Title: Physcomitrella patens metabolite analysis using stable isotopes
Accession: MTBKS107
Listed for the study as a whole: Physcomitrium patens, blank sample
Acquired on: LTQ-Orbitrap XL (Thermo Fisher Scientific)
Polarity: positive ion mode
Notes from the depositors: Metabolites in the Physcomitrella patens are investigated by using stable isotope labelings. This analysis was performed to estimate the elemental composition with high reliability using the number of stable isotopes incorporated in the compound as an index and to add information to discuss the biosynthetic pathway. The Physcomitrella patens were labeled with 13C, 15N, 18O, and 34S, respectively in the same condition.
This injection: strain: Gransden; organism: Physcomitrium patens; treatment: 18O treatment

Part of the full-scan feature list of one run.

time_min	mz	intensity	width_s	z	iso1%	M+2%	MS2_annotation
6.96	101.060	4.7e6	6	-	-	-
6.99	373.263	1.9e6	15	1	20	3
6.99	356.137	9.7e5	13	1	15	10
7.02	187.135	5.1e6	13	2	19	-
7.02	188.137	1.6e6	12	2	19	-
7.02	377.048	1.5e6	31	1	13	16
7.10	118.086	5.7e6	9	-	-	-
7.13	360.150	3.2e6	46	1	14	16
7.13	356.119	3.1e6	32	-	-	-
7.16	137.081	1.4e6	22	-	-	-
7.16	381.079	1.2e6	41	-	-	-
7.22	118.086	3.4e6	13	-	-	-
7.25	238.074	6.2e6	13	1	8	8
7.28	149.136	1.0e6	20	-	-	-
7.34	101.060	1.5e6	13	-	-	-
7.51	101.060	1.3e6	21	-	-	-
7.70	284.134	2.5e6	48	1	11	14
7.70	210.061	1.3e6	23	1	7	3
7.96	101.060	8.8e5	18	-	-	-
8.70	118.086	1.5e6	15	1	6	1
8.84	118.086	1.6e6	8	1	6	-
8.87	118.086	1.5e6	15	-	-	-
8.94	118.086	1.0e6	10	-	-	-
8.97	130.050	1.0e6	8	-	-	-	C5H8NO3+
9.01	118.086	8.8e5	14	-	-	-
9.11	130.050	1.3e6	21	1	6	1	C5H8NO3+
10.06	405.162	9.1e5	11	1	17	5
10.17	256.081	3.5e6	11	1	12	6
10.25	677.177	3.2e6	6	1	28	40
10.25	694.204	2.0e6	6	1	24	37
10.28	177.039	6.5e6	8	1	7	13
10.28	238.074	6.4e6	6	1	8	8
10.28	576.159	4.0e6	8	-	-	-
10.28	339.092	3.9e6	8	1	12	16
10.28	356.119	3.8e6	10	1	13	17
10.28	124.039	2.9e6	10	1	7	-
10.28	224.014	1.2e6	6	-	-	-
10.28	386.067	8.9e5	8	-	-	-
10.34	182.081	9.3e5	8	-	-	-
10.44	210.061	1.3e6	12	1	6	2
10.66	182.081	1.7e6	39	1	0	11
11.20	130.050	1.2e6	14	1	6	1
11.23	130.050	1.3e6	18	1	6	1
11.36	132.102	2.1e6	6	-	-	-
11.60	132.102	3.7e6	12	1	7	1
11.66	132.102	3.5e6	32	1	7	1
11.75	307.083	4.6e6	16	2	21	-
11.75	132.102	3.0e6	7	-	-	-
12.23	170.081	9.6e5	10	1	9	-
12.32	221.092	2.9e6	11	1	12	1
12.32	223.096	1.6e6	11	1	11	1
12.36	132.102	2.8e6	7	-	-	-
12.38	356.137	2.3e6	7	1	14	6
12.41	284.134	3.7e6	9	1	11	14
12.41	533.208	3.6e6	7	1	22	29
12.41	105.055	1.2e6	8	1	5	6
12.41	550.234	1.2e6	7	1	21	29
12.48	398.202	3.4e6	9	1	18	14
12.51	383.145	9.0e5	32	1	19	-
12.54	132.102	2.7e7	9	1	7	1
12.54	428.213	1.0e6	8	1	21	10
12.60	132.102	2.2e7	9	1	8	1
12.69	182.081	1.0e7	10	1	0	10
12.69	274.176	2.5e6	8	1	13	2
12.69	183.085	9.9e5	10	-	-	-
12.82	268.104	1.4e6	7	1	10	-
12.82	574.164	1.3e6	9	1	22	14
12.82	382.134	1.3e6	9	1	16	10
12.89	370.153	9.0e5	8	1	16	8
12.95	288.192	2.6e6	23	1	14	2
12.95	133.105	1.6e6	9	1	2	-
12.98	132.102	2.4e7	10	1	0	1
13.00	274.176	1.5e6	8	1	12	2
13.00	442.228	1.1e6	8	1	19	10
13.09	132.102	5.9e6	10	-	-	-
13.12	188.138	1.7e6	7	2	18	-
13.14	187.135	5.7e6	10	2	19	-
13.14	373.263	1.3e6	10	1	19	5
13.17	367.117	1.3e6	8	1	14	11
13.19	188.141	6.3e6	9	2	19	-
13.19	383.145	4.5e6	8	1	18	-
13.19	385.149	3.1e6	8	1	18	6
13.22	163.152	1.0e6	6	-	-	-
13.24	156.144	1.9e6	6	2	18	-
13.24	311.281	9.2e5	8	1	18	-
13.29	149.136	1.6e6	6	-	-	-
13.29	375.275	1.4e6	22	1	24	5
13.32	188.141	9.0e6	16	2	22	-
13.40	430.135	1.4e6	13	1	20	21
13.40	325.296	1.0e6	20	-	-	-
13.40	284.134	9.5e5	9	1	12	13
13.45	302.069	2.0e6	11	1	13	14
13.48	163.152	1.2e6	11	-	-	-
13.53	172.157	6.6e6	5	2	20	-
13.53	343.307	9.1e5	8	1	18	-
13.55	306.101	2.9e6	6	1	12	5
13.58	288.192	6.6e6	7	1	13	1
13.60	221.092	3.9e6	7	1	12	1
13.60	223.096	1.9e6	11	1	11	1
13.60	203.082	1.3e6	7	1	11	2
13.63	351.122	8.8e5	9	1	16	7
13.68	279.107	1.8e6	9	1	13	14
13.68	348.129	1.2e6	9	1	17	-
13.68	261.097	1.2e6	9	1	10	13
13.71	179.165	2.7e6	6	-	-	-
13.75	430.134	1.4e6	8	1	19	20
13.80	302.069	2.5e6	7	1	12	13
13.80	314.145	1.0e6	7	1	11	8
13.80	357.322	9.7e5	18	1	21	-
13.87	179.165	1.2e7	16	2	21	-
13.87	179.666	2.4e6	17	1	1	-
13.90	648.272	2.1e6	9	1	28	14
13.92	163.152	5.8e7	14	2	20	-
13.92	325.296	2.0e7	17	1	18	2
13.92	303.210	2.9e6	11	2	29	-
13.92	605.412	2.3e6	13	1	27	10
13.92	561.239	9.5e5	9	1	22	15
13.95	163.653	1.1e7	11	1	1	-
14.06	163.653	9.3e6	11	-	-	-
14.06	188.642	1.2e6	6	1	23	-
14.09	494.198	2.0e6	8	1	19	8
14.11	188.141	2.1e7	8	2	24	-
14.11	375.276	3.3e6	8	1	24	5
14.14	328.199	3.9e6	8	2	33	-
14.17	298.150	6.0e6	12	1	13	7
14.17	561.239	3.2e6	8	1	26	19
14.17	648.273	2.7e6	7	1	26	14
14.17	578.266	2.5e6	8	1	22	18
14.17	281.123	1.9e6	10	1	13	9
14.17	527.245	1.2e6	8	1	23	13
14.23	179.138	1.7e6	5	1	2	-
14.23	328.160	1.1e6	8	1	12	9
14.30	179.138	2.7e6	11	2	20	-
14.30	179.666	1.1e6	6	-	-	-
14.30	321.112	1.0e6	8	1	19	6
14.30	357.268	9.2e5	14	1	21	5
14.33	263.096	1.6e6	6	1	13	4
14.36	100.112	1.3e6	11	1	6	-
14.38	179.165	2.4e7	9	2	20	-
14.38	247.129	6.7e6	9	1	10	3
14.38	357.322	2.9e6	9	1	20	2
14.41	527.245	1.1e6	11	1	21	-
14.49	303.210	7.8e6	9	2	31	-
14.49	561.239	4.0e6	9	1	24	19
14.49	163.652	2.1e6	8	2	22	-
14.49	578.266	1.2e6	9	1	24	18
14.49	101.060	1.1e6	13	1	5	-
14.49	163.156	1.0e6	10	2	19	-
14.49	163.147	1.0e6	10	2	14	-
14.49	163.158	9.7e5	9	2	20	-
14.49	163.145	9.3e5	9	2	15	-
14.49	163.146	8.7e5	9	2	17	-
14.52	163.152	1.4e8	9	1	2	-
14.52	325.296	6.3e7	9	1	19	1
14.52	144.048	2.1e6	7	1	6	4
14.52	252.207	1.4e6	9	1	14	-
14.52	605.412	1.0e6	9	1	33	10
14.55	119.070	1.5e6	24	1	5	-
14.55	163.149	1.1e6	10	2	13	-
14.60	163.152	2.9e7	11	-	-	-
14.60	442.138	3.0e6	8	1	18	10
14.68	195.149	1.5e7	5	1	0	-
14.68	353.108	9.6e5	11	1	16	18
14.68	370.134	9.1e5	11	1	14	18
14.76	195.149	2.6e7	9	2	24	-
14.76	389.291	5.4e6	11	1	23	4
14.76	179.138	1.6e6	5	1	8	-
14.81	179.138	7.1e6	6	2	19	-
14.81	357.268	2.5e6	8	1	19	5
14.81	204.127	2.0e6	12	2	21	-
14.87	166.086	1.0e6	6	-	-	-
14.87	456.154	8.8e5	8	1	16	10
14.91	276.108	2.0e6	19	1	13	7
14.94	170.159	2.4e7	4	1	4	-
14.94	166.086	8.2e6	6	-	-	-
14.94	383.174	1.6e6	16	-	-	-
14.94	220.118	1.5e6	18	-	-	-
14.96	170.160	5.1e7	4	2	20	-
15.01	210.160	9.2e5	6	1	17	-
15.01	312.129	8.7e5	7	-	-	-
15.04	317.207	1.7e6	8	2	28	-
15.04	170.152	1.0e6	9	2	20	-
15.04	634.411	8.7e5	9	-	-	-
15.06	170.159	1.9e8	17	2	20	-
15.06	166.086	2.9e7	5	1	19	1
15.06	382.171	1.0e7	16	-	-	-
15.06	120.081	3.1e6	6	1	12	-
15.06	360.741	2.1e6	9	2	38	-
15.09	547.250	1.2e7	8	1	26	9
15.09	252.207	2.3e6	18	1	13	-
15.09	280.238	1.6e6	15	1	15	-
15.09	928.414	1.4e6	6	1	44	24
15.09	210.160	1.2e6	11	1	13	-
15.09	614.413	8.8e5	9	1	23	-
15.11	339.312	1.1e8	17	1	19	-
15.11	166.086	5.8e7	9	1	9	1
15.11	441.187	3.7e6	9	1	19	6
15.11	170.156	2.8e6	17	-	-	-
15.11	170.163	2.8e6	14	2	28	-
15.14	339.320	1.6e6	9	1	18	-
15.14	339.305	1.5e6	11	-	-	-
15.14	340.309	1.4e6	18	-	-	-
15.16	195.149	2.4e7	15	2	22	-
15.16	389.291	6.1e6	14	1	20	4
15.16	167.090	4.8e6	11	1	5	-
15.16	196.151	1.1e6	15	2	27	-
15.19	460.182	3.9e6	17	1	22	8
15.19	204.127	2.3e6	9	2	24	-
15.19	205.130	1.0e6	9	2	18	-
15.21	317.207	1.8e6	8	2	37	-
15.21	342.197	9.9e5	8	2	30	-
15.24	311.124	5.0e6	8	1	20	14
15.24	633.407	3.0e6	9	1	35	10
15.39	170.153	1.8e6	15	2	27	-
15.42	252.207	3.4e6	14	1	18	-
15.42	392.101	3.1e6	12	1	16	9
15.42	280.238	2.6e6	12	1	15	-
15.42	210.160	2.0e6	12	1	13	-
15.42	677.617	1.8e6	7	1	32	-
15.42	723.622	1.2e6	7	1	37	-
15.44	170.159	3.4e8	12	2	21	-
15.44	339.311	1.9e8	12	1	20	2
15.44	171.160	1.0e6	12	-	-	-
15.49	170.156	3.5e6	9	2	13	-
15.49	170.165	1.7e6	17	2	18	-
15.51	317.225	3.7e6	9	2	37	-
15.51	170.163	3.7e6	12	2	21	-
15.51	339.321	1.4e6	15	1	20	-
15.51	339.302	1.2e6	14	1	19	-
15.57	195.651	3.1e6	5	1	12	-
15.62	195.149	3.2e7	6	2	23	-
15.62	389.291	5.8e6	6	1	23	4
15.62	196.151	1.4e6	6	2	26	-
15.64	220.118	2.0e6	9	1	9	-
15.72	170.159	1.3e8	11	1	2	-
15.72	238.191	1.4e6	8	1	15	-
15.75	170.162	1.5e6	13	-	-	-
15.89	754.288	3.0e6	15	1	33	19
15.94	180.144	2.1e6	6	-	-	-
15.96	392.101	7.6e7	10	1	16	9
15.99	315.119	8.6e5	10	1	13	-
16.04	180.645	6.8e6	6	2	11	-
16.06	173.136	2.6e6	8	2	24	-
16.06	345.265	1.4e6	9	1	22	2
16.11	332.134	1.2e6	9	1	14	-
16.17	398.156	3.2e6	12	1	19	-
16.17	400.160	1.7e6	12	1	19	5
16.30	180.144	9.4e7	8	2	21	-
16.30	359.280	3.0e7	8	1	21	2
16.32	180.146	1.6e6	8	2	22	-
16.32	327.190	1.1e6	11	1	19	-
16.32	325.186	1.0e6	11	1	15	-
16.35	281.113	2.7e6	17	1	13	3
16.45	353.144	1.1e6	16	1	13	-
16.53	476.188	4.2e6	16	1	21	7
16.53	347.097	1.6e6	17	1	14	14
16.62	350.135	1.2e6	18	1	16	-
16.71	309.181	2.7e6	13	1	18	6
16.77	342.176	2.0e6	12	1	14	8
16.77	163.096	1.3e6	13	1	8	2
16.77	325.149	1.2e6	12	1	14	7
16.77	468.171	1.2e6	15	1	20	9
16.81	413.142	3.6e6	11	1	17	6
16.81	298.097	1.3e6	8	1	10	-
16.90	367.123	1.8e6	29	1	16	-
16.90	384.150	1.0e6	29	1	16	10
16.96	261.144	3.3e7	10	1	12	3
16.96	627.261	2.6e6	9	1	27	15
17.02	180.144	7.0e6	5	2	37	-
17.02	196.130	3.1e6	8	2	27	-
17.04	359.281	4.9e6	7	1	23	2
17.04	418.080	1.2e6	10	1	18	5
17.06	420.085	1.1e6	10	1	17	4
17.11	370.210	1.1e6	6	2	39	-
17.11	349.113	1.0e6	23	1	17	10
17.13	187.152	5.4e7	9	-	-	-
17.19	343.102	1.5e6	13	1	17	-
17.21	187.155	1.8e6	14	2	16	-
17.21	358.199	1.3e6	8	2	43	-
17.21	187.146	1.0e6	9	2	22	-
17.24	187.152	1.5e8	9	2	25	-
17.24	286.191	1.4e6	8	1	21	-
17.26	373.296	4.1e7	11	1	23	2
17.26	187.147	1.9e6	8	2	24	-
17.26	187.157	1.6e6	9	2	18	-
17.29	468.171	1.4e7	14	1	20	9
17.29	420.734	1.0e6	9	2	48	-
17.29	393.243	9.8e5	9	2	40	-
17.29	840.461	9.4e5	9	1	41	20
17.31	170.160	3.7e6	9	2	21	-
17.31	339.312	1.4e6	9	1	20	-
17.34	411.186	1.7e6	14	1	19	-
17.37	413.190	2.0e6	14	1	21	-
17.37	302.207	1.3e6	9	1	13	-
17.39	294.101	1.6e6	9	1	12	4
17.44	615.276	1.3e6	9	1	32	109
17.47	261.144	2.9e7	9	1	12	2
17.47	521.282	9.6e5	7	1	24	-
17.49	205.097	9.4e7	10	1	12	1
17.49	373.296	4.8e7	9	1	23	2
17.49	187.653	2.5e7	7	-	-	-
17.49	188.071	1.5e7	10	1	10	1
17.49	409.187	4.3e6	7	1	25	-
17.49	272.176	9.4e5	10	1	18	-
17.54	555.219	1.4e6	7	1	34	45
17.57	321.184	2.3e6	18	1	15	19
17.64	390.187	9.9e5	9	1	18	4
17.67	214.655	1.5e6	8	2	25	-
17.67	215.657	8.9e5	7	2	25	-
17.70	199.649	3.5e6	9	2	23	-
17.70	323.196	2.2e6	10	1	18	9
17.91	600.215	1.3e6	10	1	25	66
17.91	147.044	9.2e5	8	-	-	-
17.94	316.212	1.3e6	10	1	17	-
18.01	323.196	1.8e6	12	1	17	9
18.01	462.161	1.5e6	16	1	20	64
18.01	147.044	1.3e6	8	1	9	-
18.01	390.187	9.2e5	12	1	18	4
18.12	261.181	2.8e6	10	1	12	2
18.12	294.101	1.8e6	8	1	12	5
18.15	513.124	8.9e5	16	1	25	73
18.22	427.157	2.1e6	9	1	18	8
18.28	163.039	1.0e6	27	1	10	-
18.33	452.213	1.5e6	10	1	19	13
18.36	275.196	1.8e7	11	1	14	1
18.36	295.129	1.7e7	9	1	14	2
18.36	667.235	1.0e6	9	1	32	33
18.46	413.190	5.1e6	11	1	19	-
18.46	411.186	4.4e6	11	1	18	2
18.46	415.195	1.9e6	11	1	21	8
18.49	390.140	2.1e6	12	1	18	27
18.49	355.102	1.1e6	17	1	18	29
18.58	273.217	2.3e6	10	1	14	-
18.64	344.134	1.2e6	12	1	15	-
18.67	206.657	5.9e7	8	2	26	-
18.67	412.307	1.2e7	8	1	25	3
18.67	369.707	1.8e6	7	2	39	-
18.67	370.710	1.0e6	7	2	31	-
18.70	187.152	3.7e6	8	2	20	-
18.70	373.296	1.2e6	8	1	19	-
18.70	206.660	1.0e6	10	2	20	-
18.70	206.654	9.1e5	14	-	-	-
18.72	378.649	2.1e6	8	2	40	-
18.72	379.651	2.0e6	8	2	35	-
18.75	380.653	1.6e6	8	2	36	-
18.75	381.656	1.1e6	8	2	36	-
18.78	155.154	9.0e5	7	-	-	-
18.86	155.154	1.7e7	6	1	13	-
18.86	296.160	1.4e7	8	1	16	4
18.86	229.155	4.8e6	8	1	12	1
18.86	388.651	1.3e6	9	2	38	-
18.86	389.653	9.2e5	9	2	34	-
18.89	387.649	1.6e6	9	2	42	-
18.89	386.647	1.2e6	9	2	39	-
18.94	207.159	2.6e6	9	-	-	-
18.94	337.212	1.7e6	13	1	19	8
18.94	370.646	1.1e6	11	2	35	-
18.94	369.644	1.1e6	13	2	43	-
18.94	371.648	9.6e5	13	2	38	-
18.96	156.158	1.5e6	7	1	5	-
18.99	393.139	1.4e6	11	1	19	8
19.08	155.154	3.3e6	7	-	-	-
19.08	259.202	2.5e6	9	1	14	-
19.08	187.152	1.5e6	9	2	25	-
19.11	316.212	1.4e6	9	1	16	-
19.11	531.135	1.3e6	13	1	24	79
19.20	379.651	2.6e6	13	2	39	-
19.20	378.649	2.6e6	13	2	41	-
19.20	380.653	2.1e6	13	2	37	-
19.20	381.656	1.5e6	13	2	39	-
19.26	756.291	1.9e6	22	1	39	108
19.26	760.300	1.7e6	22	1	35	73
19.35	382.161	1.7e6	9	1	17	7
19.38	273.217	8.8e6	11	1	15	1
19.63	189.127	9.0e5	9	1	14	-
19.66	334.140	1.1e7	9	1	16	3
19.72	438.176	8.7e5	9	1	21	34
19.85	548.161	1.4e6	12	1	22	77
19.88	531.135	2.4e6	13	1	26	81
19.88	378.202	1.5e6	10	1	22	10
19.88	535.143	1.1e6	12	1	23	13
19.88	395.097	1.0e6	13	1	18	-
19.88	513.124	9.4e5	12	1	24	74
19.91	379.651	2.0e6	9	2	32	-
19.91	378.649	1.5e6	11	2	40	-
19.91	380.653	1.3e6	14	2	40	-
19.91	381.656	8.6e5	14	1	33	-
19.94	382.161	2.5e6	8	1	15	5
19.94	273.210	2.3e6	10	1	7	-
19.94	273.225	1.9e6	10	1	15	97
19.97	273.217	1.8e8	10	1	15	1
19.97	545.427	2.2e6	6	1	29	-
19.97	274.215	1.4e6	10	-	-	-
19.99	538.213	2.8e6	10	1	23	15
20.02	462.187	1.4e6	8	1	27	79
20.10	259.202	5.7e6	8	1	14	1
20.19	758.296	1.9e6	23	1	39	81
20.19	756.291	1.7e6	23	1	37	-
20.19	762.304	1.1e6	25	1	37	29
20.30	382.161	3.1e7	8	1	18	7
